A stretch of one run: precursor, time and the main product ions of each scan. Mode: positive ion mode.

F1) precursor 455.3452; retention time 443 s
strong (>30%): 133.088 177.115 447.332 210.120 283.212 144.077 232.129 341.215 391.196 286.194

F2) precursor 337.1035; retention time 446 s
strong (>30%): 292.259 337.100 105.072 196.086 312.193 121.105 194.081 224.130 291.939 335.296

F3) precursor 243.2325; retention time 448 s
strong (>30%): 243.236 123.115 226.078 191.176 85.105
medium (5-30%): 155.106

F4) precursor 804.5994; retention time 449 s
strong (>30%): 133.088 804.602 179.105 761.143 320.221 801.492 89.062 487.329 198.983 802.428

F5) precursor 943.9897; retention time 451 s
strong (>30%): 943.995 143.086 173.117 827.002 283.262 140.066 328.877 111.073 924.587 436.780

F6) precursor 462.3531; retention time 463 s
strong (>30%): 133.089 454.340 453.842 177.112 410.829 186.126 276.164 351.057 455.338 131.070

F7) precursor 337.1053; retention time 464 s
strong (>30%): 337.107
medium (5-30%): 335.256 314.791 335.173 335.213
weak (<5%): 161.012

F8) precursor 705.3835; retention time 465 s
strong (>30%): 705.382
medium (5-30%): 283.262 697.829 117.915 400.284 585.439 637.088 133.081 287.136 435.273

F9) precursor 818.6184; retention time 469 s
strong (>30%): 581.650 735.515 284.180 766.209 567.361 816.559 134.087 818.626 353.236 414.301

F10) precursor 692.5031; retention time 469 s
strong (>30%): 692.497
medium (5-30%): 688.542 690.486 646.314 188.107 224.104 363.786 689.539 133.085 579.007

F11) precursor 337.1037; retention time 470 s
strong (>30%): 337.106 197.140 281.218 335.186 111.119 127.034 318.261 291.101 317.966
medium (5-30%): 335.216

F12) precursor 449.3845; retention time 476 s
strong (>30%): 239.150 255.264 405.365 89.060 90.979 345.330 183.207 299.302 133.086 177.111

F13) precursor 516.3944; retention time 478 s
strong (>30%): 516.396 133.087
medium (5-30%): 514.268 355.043 101.060 236.059 395.224 155.007 242.931 313.266

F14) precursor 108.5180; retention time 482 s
strong (>30%): 107.002 97.990 98.013

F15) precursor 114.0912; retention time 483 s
strong (>30%): 114.091
medium (5-30%): 113.068

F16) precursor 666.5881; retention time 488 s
strong (>30%): 666.593 341.341 117.096 183.105 323.971 156.185 155.183 262.924 89.060 630.473

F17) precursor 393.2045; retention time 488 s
strong (>30%): 149.026 116.058 131.847 167.038 156.141 264.248 111.087 173.124 346.791 349.316

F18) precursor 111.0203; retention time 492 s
strong (>30%): 88.007 97.006

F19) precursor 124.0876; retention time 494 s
strong (>30%): 124.088 124.039
medium (5-30%): 123.091

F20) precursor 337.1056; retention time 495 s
strong (>30%): 337.106 107.971 111.085
medium (5-30%): 93.071 297.218
weak (<5%): 220.816

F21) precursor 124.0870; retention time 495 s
strong (>30%): 124.086 123.968
medium (5-30%): 124.039 124.216 124.389

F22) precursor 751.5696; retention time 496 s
strong (>30%): 751.574 287.720 744.086 473.314 174.160 242.882 289.236 166.805 269.721 520.654

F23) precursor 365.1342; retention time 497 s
strong (>30%): 365.135 226.949 149.025
medium (5-30%): 158.960 97.069 143.084 363.297 298.863 184.889 196.978

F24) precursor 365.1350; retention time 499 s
strong (>30%): 365.140 149.020 254.030 184.893 89.060 239.270 252.123 150.031 298.020 320.858

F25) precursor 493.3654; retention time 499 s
strong (>30%): 214.153 173.152 185.135 485.334 269.724 272.203 135.078 301.210 349.279 174.160

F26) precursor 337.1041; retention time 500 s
strong (>30%): 337.105 151.102
medium (5-30%): 283.045 300.104 80.947 270.982 277.245 129.984 210.886 216.925

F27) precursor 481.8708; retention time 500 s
strong (>30%): 117.091 115.112 412.721 173.154 175.135 267.148
medium (5-30%): 241.196 193.144 264.862 217.185

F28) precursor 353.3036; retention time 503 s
strong (>30%): 158.974 117.072 221.886 231.122 261.264 228.124 177.124 156.956 251.265 331.299

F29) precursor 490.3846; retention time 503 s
strong (>30%): 115.112 173.158 449.392 249.212 133.084 146.093 187.135 233.175 171.018 214.158

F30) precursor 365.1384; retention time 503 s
strong (>30%): 365.136 320.869 95.085
medium (5-30%): 321.126 318.048 179.091 158.958 258.159 83.088 184.888

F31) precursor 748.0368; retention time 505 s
strong (>30%): 233.182 338.109 704.948 137.129 496.819 157.122 716.954 173.159 178.115 467.090

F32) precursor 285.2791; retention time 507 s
strong (>30%): 119.090 145.131 98.962 173.157 83.086 80.947 249.152 241.882 238.880 229.080

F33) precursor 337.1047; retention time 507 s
strong (>30%): 337.104 242.845 335.224
medium (5-30%): 227.177 284.213 312.907 135.113 321.247
weak (<5%): 258.233

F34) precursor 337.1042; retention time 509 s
strong (>30%): 337.104 195.127
medium (5-30%): 101.060 175.085 88.058 265.257 309.236 335.122 151.097 217.144

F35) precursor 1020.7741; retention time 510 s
strong (>30%): 1020.779 173.156
medium (5-30%): 115.112 1003.754 934.709 325.271 117.091 231.212 983.452 509.370

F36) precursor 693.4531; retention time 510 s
strong (>30%): 693.451 235.183 211.100 330.245 277.871 117.092 181.058 272.962 486.360 233.166

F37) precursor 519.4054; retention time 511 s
strong (>30%): 173.156 243.178 233.169 115.113 175.132
medium (5-30%): 96.934 181.157 214.157 233.194 497.870

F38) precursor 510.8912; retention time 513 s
strong (>30%): 117.091 115.112 125.099 144.111 231.198 235.153 416.303 137.136 139.136 173.152

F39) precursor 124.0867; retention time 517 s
strong (>30%): 124.090 78.875 83.062

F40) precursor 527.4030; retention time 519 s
strong (>30%): 210.113 524.380 384.224 225.141 360.314 216.925 456.789 190.902 210.030 521.354

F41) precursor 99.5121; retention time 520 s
strong (>30%): 88.005 99.514

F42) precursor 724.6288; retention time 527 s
strong (>30%): 724.623 175.137 654.807 399.382 722.570
medium (5-30%): 141.163 718.046 283.259 359.345 400.380

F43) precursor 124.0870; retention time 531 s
strong (>30%): 124.088
medium (5-30%): 123.094 122.815 124.517

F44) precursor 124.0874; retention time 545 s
strong (>30%): 124.088
medium (5-30%): 75.944

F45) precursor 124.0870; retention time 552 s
strong (>30%): 124.088
medium (5-30%): 124.123 124.032 123.051
weak (<5%): 123.966

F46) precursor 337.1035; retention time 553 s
strong (>30%): 337.108
medium (5-30%): 82.943 187.097 270.982 295.138 271.051 268.987 293.133 226.952 209.978

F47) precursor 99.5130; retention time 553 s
strong (>30%): 97.012

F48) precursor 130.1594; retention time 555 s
strong (>30%): 130.161 108.516
medium (5-30%): 99.514 111.020 108.581 108.680 99.680
weak (<5%): 108.712 109.405

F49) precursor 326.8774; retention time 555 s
strong (>30%): 90.978 107.091 158.965 200.957 160.916 217.886 277.984 216.945 203.074 226.958

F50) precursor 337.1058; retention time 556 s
strong (>30%): 337.106 319.279
medium (5-30%): 215.992 267.096 208.913 127.147 200.948 185.207 200.867
weak (<5%): 171.096

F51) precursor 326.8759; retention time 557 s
strong (>30%): 158.966 270.920 285.283 325.243 184.885 220.869 310.251 261.897 90.978 260.859

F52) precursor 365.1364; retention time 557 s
strong (>30%): 365.141 195.085 226.952 158.965 169.879 179.090 362.195 80.945 345.795 184.888

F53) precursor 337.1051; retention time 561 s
strong (>30%): 337.103 151.114 132.984 180.914 289.838 196.889 270.976 270.888 204.922 182.901

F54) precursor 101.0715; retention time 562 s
strong (>30%): 101.071 75.509

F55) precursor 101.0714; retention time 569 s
strong (>30%): 101.070 101.088

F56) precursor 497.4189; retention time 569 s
strong (>30%): 497.418
medium (5-30%): 226.954 284.816 494.568 494.403 158.967 177.111 251.252 162.907 265.273

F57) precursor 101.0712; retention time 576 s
strong (>30%): 101.071 81.269

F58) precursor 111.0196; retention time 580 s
strong (>30%): 111.091 111.064 110.073 111.020

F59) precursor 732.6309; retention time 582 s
strong (>30%): 732.635 158.963 269.247 309.275 562.479 295.264 282.254 603.405 574.042
medium (5-30%): 281.245

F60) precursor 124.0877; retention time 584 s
strong (>30%): 124.088
medium (5-30%): 88.024

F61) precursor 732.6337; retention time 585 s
strong (>30%): 309.279 732.641 281.247 310.283 269.250 267.232 311.281 283.257
medium (5-30%): 297.280 730.052

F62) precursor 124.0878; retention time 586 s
strong (>30%): 124.088
weak (<5%): 95.948

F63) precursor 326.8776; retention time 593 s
strong (>30%): 90.977 158.965 190.899
medium (5-30%): 189.046 261.907 273.275 325.171 264.898 282.831 265.147

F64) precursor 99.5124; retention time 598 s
strong (>30%): 88.023 97.027 97.009 88.004 79.017
medium (5-30%): 98.008 96.010 92.948 96.991 80.943

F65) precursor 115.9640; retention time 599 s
strong (>30%): 115.965 112.968 92.039 107.952

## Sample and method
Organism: Homo sapiens
Mass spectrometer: maXis
Material: skin swab, Foot
Clinical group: healthy
Time: week 9
Treatment: personal products resumed
Method: C18 positive ESI, maXis Q-TOF
Dataset: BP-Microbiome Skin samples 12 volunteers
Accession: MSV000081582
